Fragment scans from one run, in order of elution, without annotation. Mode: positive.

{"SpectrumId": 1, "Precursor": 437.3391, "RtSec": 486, "mz_values": [437.337,420.327,419.375,281.225,271.233,225.165,203.184,171.107,163.110,137.138], "intensity_values": [100,11,7,7,8,7,8,11,9,7]}

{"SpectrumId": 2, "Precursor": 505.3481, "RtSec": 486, "mz_values": [505.351,503.368,503.344,468.346,443.376,333.297,249.115,149.132,137.095,115.082], "intensity_values": [100,12,7,4,5,5,7,5,6,5]}

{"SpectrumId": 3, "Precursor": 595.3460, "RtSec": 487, "mz_values": [595.338,593.506,593.410,577.425,399.310,393.361,316.099,311.298,277.189,109.068], "intensity_values": [100,14,24,15,21,16,15,24,19,18]}

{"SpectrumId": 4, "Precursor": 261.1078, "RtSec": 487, "mz_values": [261.108,259.060,243.102,203.154], "intensity_values": [100,7,5,7]}

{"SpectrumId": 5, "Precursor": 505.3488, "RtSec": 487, "mz_values": [505.348,503.278,427.376,249.156,249.098,233.137,199.155,195.132,130.082,127.078], "intensity_values": [100,21,11,13,14,12,15,14,13,20]}

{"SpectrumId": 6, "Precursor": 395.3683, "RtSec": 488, "mz_values": [395.365,393.361,337.115,255.194,241.208,171.120,159.118,155.084,135.110,97.065], "intensity_values": [100,34,28,29,27,37,67,34,40,28]}

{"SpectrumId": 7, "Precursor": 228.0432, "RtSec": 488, "mz_values": [228.042,209.147,182.055,181.130,173.128,149.066,145.929,127.112,119.027,106.077], "intensity_values": [100,15,11,16,20,28,17,26,7,16]}

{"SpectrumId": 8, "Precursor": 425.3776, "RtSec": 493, "mz_values": [423.365,407.361,285.260,267.264,207.183,205.192,191.177,189.172,163.153,109.100], "intensity_values": [54,100,52,70,69,58,70,59,80,59]}

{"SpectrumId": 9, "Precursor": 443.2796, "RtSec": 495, "mz_values": [443.283,441.361,440.358,389.180,285.199,267.272,191.176,149.119,143.075,139.142], "intensity_values": [100,47,22,11,11,10,12,10,11,10]}

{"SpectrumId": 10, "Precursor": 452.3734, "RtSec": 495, "mz_values": [450.321,436.389,435.357,435.324,434.364,434.324,345.342,223.171,173.117,151.147], "intensity_values": [29,23,31,28,100,53,19,19,20,20]}

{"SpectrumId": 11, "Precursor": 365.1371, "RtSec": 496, "mz_values": [365.141,347.245,325.186,282.178,279.239,243.076,133.106,122.104], "intensity_values": [100,3,4,7,3,5,5,5]}

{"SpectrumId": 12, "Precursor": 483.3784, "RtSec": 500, "mz_values": [483.383,481.367,449.350,211.133,211.095,193.121,168.100,123.119,113.062,101.058], "intensity_values": [100,12,3,7,3,4,3,5,3,3]}

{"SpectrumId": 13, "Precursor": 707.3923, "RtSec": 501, "mz_values": [707.403,651.319,631.370,425.286,291.214,262.209,233.172,175.134,117.091,115.077], "intensity_values": [100,20,39,20,40,22,54,47,79,21]}

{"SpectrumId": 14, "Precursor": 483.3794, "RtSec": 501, "mz_values": [483.381,481.369,465.386,439.370,215.147,211.126,193.123,175.114,147.120,129.059], "intensity_values": [100,12,4,3,3,9,4,5,4,5]}

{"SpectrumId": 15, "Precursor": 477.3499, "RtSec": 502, "mz_values": [477.352,475.228,458.400,457.346,223.175,170.064,143.097,127.114,95.085,93.074], "intensity_values": [100,7,6,6,9,6,10,5,6,6]}

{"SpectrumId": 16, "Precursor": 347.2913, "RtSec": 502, "mz_values": [347.287,345.173,331.305,318.394,311.162,239.145,223.148,165.076], "intensity_values": [100,10,13,4,5,12,11,12]}

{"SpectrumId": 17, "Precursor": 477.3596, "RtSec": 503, "mz_values": [457.372,443.387,439.363,247.251,215.179,211.153,143.111,137.128,123.123,121.058], "intensity_values": [70,92,100,62,75,67,70,88,68,75]}

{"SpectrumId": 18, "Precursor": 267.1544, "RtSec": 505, "mz_values": [248.083,193.043,129.045,99.083], "intensity_values": [66,100,60,81]}

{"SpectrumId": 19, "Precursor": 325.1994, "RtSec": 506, "mz_values": [187.121,167.070,161.083,153.130], "intensity_values": [77,68,100,65]}

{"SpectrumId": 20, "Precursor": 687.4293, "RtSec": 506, "mz_values": [613.366,484.224,483.223,427.163,371.099,315.032,298.028,297.022,269.023,225.041], "intensity_values": [59,27,78,97,40,51,31,100,36,37]}

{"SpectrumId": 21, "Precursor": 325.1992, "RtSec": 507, "mz_values": [325.199,281.075,269.139,265.160,243.052,227.205,205.192,199.093,189.108,111.118], "intensity_values": [100,8,6,8,11,21,11,8,8,9]}

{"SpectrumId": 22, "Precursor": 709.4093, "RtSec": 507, "mz_values": [709.409,707.509,707.408,707.361,707.293,399.299,365.138,341.195,219.145,163.109], "intensity_values": [100,16,47,29,9,7,22,9,7,7]}

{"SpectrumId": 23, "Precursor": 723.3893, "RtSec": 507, "mz_values": [723.387,721.545,721.500,721.425,668.333,667.309,611.278,555.198,348.219,243.095], "intensity_values": [100,8,15,18,8,20,12,8,8,8]}

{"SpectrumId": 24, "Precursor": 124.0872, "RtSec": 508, "mz_values": [124.087,124.046,123.076], "intensity_values": [100,12,13]}

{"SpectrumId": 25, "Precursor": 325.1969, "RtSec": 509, "mz_values": [325.196,305.121,279.156,258.927,231.205], "intensity_values": [100,10,7,3,8]}

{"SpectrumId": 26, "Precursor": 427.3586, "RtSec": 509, "mz_values": [427.365,425.371,425.250,299.233,247.197,201.132,192.194,174.131,150.126,105.074], "intensity_values": [100,19,8,8,10,12,9,8,10,8]}

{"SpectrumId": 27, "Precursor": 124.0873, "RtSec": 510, "mz_values": [124.087,124.033,124.009,123.082], "intensity_values": [100,3,3,2]}

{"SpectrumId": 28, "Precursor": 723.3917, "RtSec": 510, "mz_values": [723.391,721.597,721.514,720.495,719.520,667.342,421.238,409.123,363.148,306.275], "intensity_values": [100,10,17,11,8,26,8,8,7,7]}

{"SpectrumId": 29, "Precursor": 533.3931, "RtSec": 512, "mz_values": [533.386,531.385,531.323,411.330,291.196,235.218,223.138,210.117,153.083,131.051], "intensity_values": [100,14,8,5,5,6,5,5,5,5]}

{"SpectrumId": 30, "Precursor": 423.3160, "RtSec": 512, "mz_values": [421.343,367.150,337.307,311.120,267.205,237.052,205.172,180.991,177.163,111.087], "intensity_values": [35,22,27,30,24,25,23,100,25,22]}

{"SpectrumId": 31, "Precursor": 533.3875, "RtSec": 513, "mz_values": [533.380,531.300,292.106,286.223,277.173,261.143,249.108,191.112,176.123,135.078], "intensity_values": [100,6,4,4,4,4,5,5,4,4]}

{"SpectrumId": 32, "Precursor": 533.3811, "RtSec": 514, "mz_values": [533.375,531.386,531.310,475.252,383.294,326.212,219.129,207.138,157.049,109.061], "intensity_values": [100,17,4,6,5,4,6,4,4,4]}

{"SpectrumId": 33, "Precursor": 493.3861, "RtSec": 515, "mz_values": [493.389,491.354,453.302,451.355,451.306,211.135,209.117,189.086,179.112,173.056], "intensity_values": [76,100,28,71,31,35,47,29,48,28]}

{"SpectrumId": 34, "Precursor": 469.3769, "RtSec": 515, "mz_values": [467.357,435.434,269.117,249.267,211.137,209.221,175.154,171.117,139.078,127.074], "intensity_values": [100,52,56,58,56,52,54,55,47,64]}

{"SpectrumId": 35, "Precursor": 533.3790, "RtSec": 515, "mz_values": [533.378,531.401,531.367,531.338,377.188,331.228,257.158,224.114,208.104,160.118], "intensity_values": [100,16,9,8,6,6,6,6,8,6]}

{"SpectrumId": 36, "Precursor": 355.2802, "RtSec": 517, "mz_values": [355.280,353.118,342.868,339.807,338.231,337.029,335.299,263.171,179.079,177.080], "intensity_values": [100,9,3,4,8,4,11,9,5,17]}

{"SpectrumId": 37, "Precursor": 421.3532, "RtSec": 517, "mz_values": [421.352,403.377,293.121,217.160,211.146,203.178,180.991,131.084,119.092,97.055], "intensity_values": [99,28,33,41,27,30,100,27,32,27]}

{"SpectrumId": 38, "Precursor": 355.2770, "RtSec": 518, "mz_values": [336.327,321.190,261.183,213.164,173.137], "intensity_values": [66,87,46,38,100]}

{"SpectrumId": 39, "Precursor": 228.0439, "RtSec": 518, "mz_values": [228.046,209.148,191.132,174.121,173.135,127.111,113.027,109.096,105.040,97.853], "intensity_values": [100,10,4,3,7,29,13,11,8,2]}

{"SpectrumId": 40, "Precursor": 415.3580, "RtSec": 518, "mz_values": [413.386,413.355,413.310,395.348,215.188,207.205,203.184,187.149,163.145,149.126], "intensity_values": [90,89,100,95,59,61,76,55,77,55]}

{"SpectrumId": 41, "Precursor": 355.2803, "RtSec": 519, "mz_values": [355.284,339.213,331.325,281.273,259.242,228.214,180.149,130.831], "intensity_values": [100,15,21,14,22,11,25,5]}

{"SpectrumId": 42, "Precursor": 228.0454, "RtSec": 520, "mz_values": [228.045,210.160,127.094,127.073], "intensity_values": [100,6,7,9]}

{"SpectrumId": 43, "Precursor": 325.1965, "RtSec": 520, "mz_values": [325.193,322.030,307.204,259.156,209.140,209.116,177.167,149.124], "intensity_values": [100,3,7,3,5,6,8,8]}

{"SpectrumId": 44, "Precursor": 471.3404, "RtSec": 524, "mz_values": [471.338,469.400,468.388,215.092,193.115,191.178,185.153,119.083,111.113,96.085], "intensity_values": [100,16,12,24,11,14,11,11,12,10]}

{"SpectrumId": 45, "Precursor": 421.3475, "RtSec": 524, "mz_values": [419.338,403.354,311.119,243.135,229.154,217.159,180.984,173.134,151.117,149.029], "intensity_values": [91,46,54,51,46,100,84,49,49,60]}

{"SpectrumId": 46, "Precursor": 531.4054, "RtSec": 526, "mz_values": [531.403,529.357,528.417,275.162,260.245,227.164,193.115,191.095,159.118,99.053], "intensity_values": [100,23,17,89,21,21,18,17,24,16]}

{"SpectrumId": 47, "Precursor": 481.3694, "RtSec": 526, "mz_values": [481.366,478.405,420.322,405.337,365.280,300.057,283.237,195.106,121.060,83.090], "intensity_values": [100,14,14,15,16,13,14,15,13,16]}

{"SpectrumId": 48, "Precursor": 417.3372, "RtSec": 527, "mz_values": [417.341,415.351,415.311,415.216,364.266,301.284,277.164,242.211,189.138,175.147], "intensity_values": [100,11,13,9,9,8,9,7,10,6]}

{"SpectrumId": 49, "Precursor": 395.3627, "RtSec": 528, "mz_values": [393.336,253.171,215.178,167.103,149.126,145.091,139.108,109.100,105.071,95.079], "intensity_values": [100,57,56,52,57,50,100,62,51,50]}

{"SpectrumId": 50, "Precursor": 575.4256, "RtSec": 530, "mz_values": [573.422,573.386,572.385,319.190,318.158,291.167,262.260,261.118,211.134,125.094], "intensity_values": [51,34,33,100,37,32,28,32,29,32]}

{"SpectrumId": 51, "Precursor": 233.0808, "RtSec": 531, "mz_values": [233.081,214.145,193.120,149.134,116.978], "intensity_values": [100,5,9,6,3]}

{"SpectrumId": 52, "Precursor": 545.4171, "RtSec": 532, "mz_values": [545.412,543.390,507.396,428.322,322.209,321.184,291.195,262.151,261.144,175.122], "intensity_values": [100,11,5,5,5,4,6,12,59,4]}

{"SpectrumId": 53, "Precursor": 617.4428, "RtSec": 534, "mz_values": [615.433,369.306,362.250,335.166,333.162,305.228,271.253,233.180,191.107,113.053], "intensity_values": [100,65,63,65,67,72,66,58,60,56]}

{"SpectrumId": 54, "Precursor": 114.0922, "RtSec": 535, "mz_values": [114.092,114.057,114.034], "intensity_values": [100,11,15]}

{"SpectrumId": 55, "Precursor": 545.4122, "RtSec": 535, "mz_values": [543.329,398.358,292.202,263.135,261.143,261.102,258.180,209.125,205.165,151.065], "intensity_values": [25,23,16,16,100,22,15,16,18,20]}

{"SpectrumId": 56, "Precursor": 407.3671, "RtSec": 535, "mz_values": [405.319,229.198,229.177,217.204,203.181,195.128,191.174,147.119,141.151,111.120], "intensity_values": [51,20,22,35,100,21,43,22,22,39]}

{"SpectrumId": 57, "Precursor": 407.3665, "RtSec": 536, "mz_values": [311.266,217.187,204.173,203.177,191.177,187.132,175.128,151.142,121.096,95.089], "intensity_values": [39,40,40,100,59,39,40,38,43,39]}

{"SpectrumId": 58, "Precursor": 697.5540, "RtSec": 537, "mz_values": [697.558,695.569,695.520,395.248,377.233,287.186,249.127,235.167,177.131,149.064], "intensity_values": [100,15,29,8,11,9,8,8,8,10]}

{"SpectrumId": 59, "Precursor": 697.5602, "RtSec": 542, "mz_values": [697.551,695.532,644.513,592.971,505.267,377.230,241.149,201.141,177.124,165.124], "intensity_values": [100,31,16,18,16,21,16,21,16,18]}

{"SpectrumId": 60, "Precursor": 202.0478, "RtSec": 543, "mz_values": [202.051,184.159,141.056], "intensity_values": [100,24,21]}

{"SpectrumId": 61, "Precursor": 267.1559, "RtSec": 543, "mz_values": [251.086,249.146], "intensity_values": [100,59]}

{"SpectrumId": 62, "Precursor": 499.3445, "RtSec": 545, "mz_values": [481.417,435.297,395.402,291.187,273.148,244.140,243.143,215.097,212.232,109.063], "intensity_values": [58,65,72,60,72,100,64,85,81,57]}

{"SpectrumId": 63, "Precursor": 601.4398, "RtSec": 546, "mz_values": [601.438,599.461,599.417,599.385,598.442,365.129,318.177,317.174,191.140,124.085], "intensity_values": [79,7,11,9,7,8,10,100,9,8]}

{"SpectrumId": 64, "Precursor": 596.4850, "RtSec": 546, "mz_values": [411.367,296.200,295.192,277.189,213.111,195.110,193.112,183.105,169.077,167.108], "intensity_values": [34,37,100,38,21,25,19,31,20,28]}

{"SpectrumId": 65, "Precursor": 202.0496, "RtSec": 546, "mz_values": [202.046,149.845,87.030], "intensity_values": [100,2,10]}

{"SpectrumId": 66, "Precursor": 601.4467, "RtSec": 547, "mz_values": [601.442,599.451,598.474,413.364,412.368,411.361,411.293,319.184,318.169,317.176], "intensity_values": [33,5,5,7,26,100,14,6,7,27]}

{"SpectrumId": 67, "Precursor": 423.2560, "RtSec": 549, "mz_values": [421.336,365.137,294.117,271.247,237.047,217.200,207.146,180.990,167.140,145.104], "intensity_values": [25,24,23,24,42,30,21,100,21,24]}

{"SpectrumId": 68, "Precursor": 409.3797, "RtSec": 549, "mz_values": [409.378,327.302,271.239,219.211,215.181,203.181,190.175,173.132,97.061,95.087], "intensity_values": [100,15,18,12,14,15,11,13,15,18]}

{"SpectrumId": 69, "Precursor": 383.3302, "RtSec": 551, "mz_values": [383.332,381.332,381.148,248.246,203.169,199.148,163.121,162.069,139.115,135.116], "intensity_values": [100,6,7,6,6,5,7,6,7,10]}

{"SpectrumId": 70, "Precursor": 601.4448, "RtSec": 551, "mz_values": [601.446,599.405,413.359,412.365,411.357,319.189,318.174,317.171,317.089,124.085], "intensity_values": [100,8,8,21,61,23,24,69,10,13]}

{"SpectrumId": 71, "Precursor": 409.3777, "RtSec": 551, "mz_values": [407.372,260.956,231.212,229.196,203.184,201.128,187.146,147.084,96.092,95.084], "intensity_values": [100,59,47,52,46,56,49,49,43,58]}

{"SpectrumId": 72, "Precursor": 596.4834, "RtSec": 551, "mz_values": [594.522,411.355,296.196,295.188,277.175,196.108,184.095,183.098,167.101,109.065], "intensity_values": [26,45,23,100,22,35,17,46,18,23]}

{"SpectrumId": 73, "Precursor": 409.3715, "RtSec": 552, "mz_values": [407.328,272.225,224.073,209.069,203.179,189.159,187.150,174.142,123.118,95.077], "intensity_values": [65,38,43,36,100,72,69,44,52,48]}

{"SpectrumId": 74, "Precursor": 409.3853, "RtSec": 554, "mz_values": [409.380,367.151,191.176,188.146,177.162,162.097,129.098,125.136,122.109,109.098], "intensity_values": [100,38,36,33,31,30,31,36,36,31]}

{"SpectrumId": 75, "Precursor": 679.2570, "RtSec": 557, "mz_values": [677.539,677.497,496.274,392.249,366.134,365.138,365.083,359.230,337.103,337.059], "intensity_values": [13,21,11,8,26,100,19,12,55,14]}

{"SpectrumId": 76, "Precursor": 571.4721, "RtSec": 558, "mz_values": [412.367,412.323,411.362,411.281,262.151,261.142,250.232,233.175,163.116,117.088], "intensity_values": [40,10,100,13,9,25,13,10,15,9]}

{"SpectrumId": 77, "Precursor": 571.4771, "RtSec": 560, "mz_values": [412.380,411.366,296.218,261.149,239.173,222.151,211.122,199.019,149.136,97.103], "intensity_values": [33,100,11,25,12,10,11,9,14,8]}

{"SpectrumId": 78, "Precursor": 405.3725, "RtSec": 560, "mz_values": [405.373,337.050,317.322,265.215,210.158,203.175,195.139,167.103,164.077,163.072], "intensity_values": [100,10,11,9,10,11,13,9,11,9]}

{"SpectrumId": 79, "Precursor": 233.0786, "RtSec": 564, "mz_values": [233.077,215.071,97.098], "intensity_values": [100,5,11]}

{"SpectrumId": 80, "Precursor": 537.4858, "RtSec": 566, "mz_values": [537.479,534.436,518.501,262.240,236.223,193.156,171.141,151.119,115.077,95.079], "intensity_values": [100,31,30,30,26,28,26,24,34,57]}

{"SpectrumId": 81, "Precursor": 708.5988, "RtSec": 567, "mz_values": [708.599,705.657,366.125,365.138,357.264,271.234,228.200,227.201,200.099,177.118], "intensity_values": [48,3,4,14,3,3,11,100,3,3]}

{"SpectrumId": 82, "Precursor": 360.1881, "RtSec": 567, "mz_values": [358.259,325.214,263.156,183.104,177.127,174.057,164.080,163.077,106.038,105.035], "intensity_values": [8,16,9,12,16,8,21,100,13,18]}

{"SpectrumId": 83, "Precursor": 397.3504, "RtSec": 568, "mz_values": [397.348,395.368,395.290,379.327,269.245,235.225,186.144,159.119,133.115,112.118], "intensity_values": [100,15,5,6,4,4,5,5,4,5]}

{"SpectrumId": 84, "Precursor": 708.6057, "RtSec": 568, "mz_values": [377.236,365.131,315.292,311.291,271.267,267.155,228.203,227.200,227.152,108.092], "intensity_values": [4,29,5,12,4,4,20,100,8,4]}

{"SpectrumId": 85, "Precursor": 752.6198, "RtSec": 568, "mz_values": [750.654,423.404,359.263,316.249,271.266,271.218,262.250,229.135,228.207,227.201], "intensity_values": [4,6,5,4,5,5,4,5,18,100]}

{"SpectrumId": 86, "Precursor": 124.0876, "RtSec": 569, "mz_values": [124.378,124.086,124.059,124.038], "intensity_values": [2,100,11,3]}

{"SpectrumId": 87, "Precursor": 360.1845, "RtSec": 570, "mz_values": [358.221,325.182,284.215,267.160,164.082,163.078,163.016,149.043,106.048,105.032], "intensity_values": [9,13,10,6,9,100,7,15,4,17]}

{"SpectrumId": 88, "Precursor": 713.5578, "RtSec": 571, "mz_values": [713.555,711.529,710.601,505.283,445.031,314.267,264.247,228.206,227.206,95.088], "intensity_values": [100,7,11,5,5,5,5,7,10,5]}

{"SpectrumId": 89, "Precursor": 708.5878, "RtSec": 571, "mz_values": [706.599,366.139,365.139,365.081,297.178,271.238,228.205,227.203,99.083,97.102], "intensity_values": [6,16,24,5,3,4,20,100,4,3]}

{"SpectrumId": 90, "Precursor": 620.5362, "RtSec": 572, "mz_values": [603.776,395.263,365.188,271.269,269.127,239.162,229.953,228.201,227.204,175.131], "intensity_values": [5,4,5,5,8,5,5,10,100,6]}

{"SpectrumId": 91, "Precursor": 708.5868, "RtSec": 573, "mz_values": [706.598,366.129,365.134,311.291,271.270,228.205,227.199,205.188,177.112,97.100], "intensity_values": [9,11,35,12,9,11,100,8,9,8]}

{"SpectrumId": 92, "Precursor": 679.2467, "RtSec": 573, "mz_values": [677.529,677.482,495.254,379.257,366.141,366.105,365.132,338.102,337.098,327.251], "intensity_values": [16,12,11,17,19,11,100,20,47,10]}

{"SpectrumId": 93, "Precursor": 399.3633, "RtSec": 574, "mz_values": [399.361,397.385,397.354,397.314,304.314,201.166,177.123,109.064,109.042,95.090], "intensity_values": [100,19,10,7,8,7,6,6,10,14]}

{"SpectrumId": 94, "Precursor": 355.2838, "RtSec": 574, "mz_values": [355.282,327.865,311.180,230.125,186.086], "intensity_values": [100,6,15,16,15]}

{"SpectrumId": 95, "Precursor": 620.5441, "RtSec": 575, "mz_values": [455.999,300.979,291.215,228.207,227.202,225.045,195.081,175.138,135.111,99.076], "intensity_values": [3,3,3,11,100,3,3,3,3,3]}

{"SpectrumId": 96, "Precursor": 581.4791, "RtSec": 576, "mz_values": [581.472,579.513,579.388,563.515,411.362,337.282,262.257,250.257,151.110,107.090], "intensity_values": [100,9,11,16,18,9,29,10,9,8]}

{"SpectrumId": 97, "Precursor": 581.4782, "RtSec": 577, "mz_values": [581.478,579.459,563.525,562.516,413.353,411.360,280.281,262.253,245.211,227.187], "intensity_values": [100,4,4,11,4,8,4,12,4,4]}

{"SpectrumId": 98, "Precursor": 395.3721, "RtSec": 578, "mz_values": [395.369,377.340,338.111,275.276,213.172,193.119,159.124,158.019,147.113,146.103], "intensity_values": [100,10,15,9,10,14,18,12,10,11]}

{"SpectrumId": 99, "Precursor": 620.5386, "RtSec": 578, "mz_values": [352.944,319.223,318.197,239.170,228.207,227.199,209.075,119.085,117.092,99.117], "intensity_values": [4,5,5,5,19,100,5,4,7,6]}

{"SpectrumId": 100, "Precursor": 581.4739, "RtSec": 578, "mz_values": [581.474,562.524,285.130,262.254,251.253,250.239,233.224,229.212,228.202,95.089], "intensity_values": [100,9,4,19,4,6,4,4,8,4]}

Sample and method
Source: Homo sapiens
Mass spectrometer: maXis
Sample: clinical group: deceased; extract: 80% methanol; material: skin swab; method: reverse phase C18, positive ESI, maXis II; treatment: decomposition of donor body outdoors
Title: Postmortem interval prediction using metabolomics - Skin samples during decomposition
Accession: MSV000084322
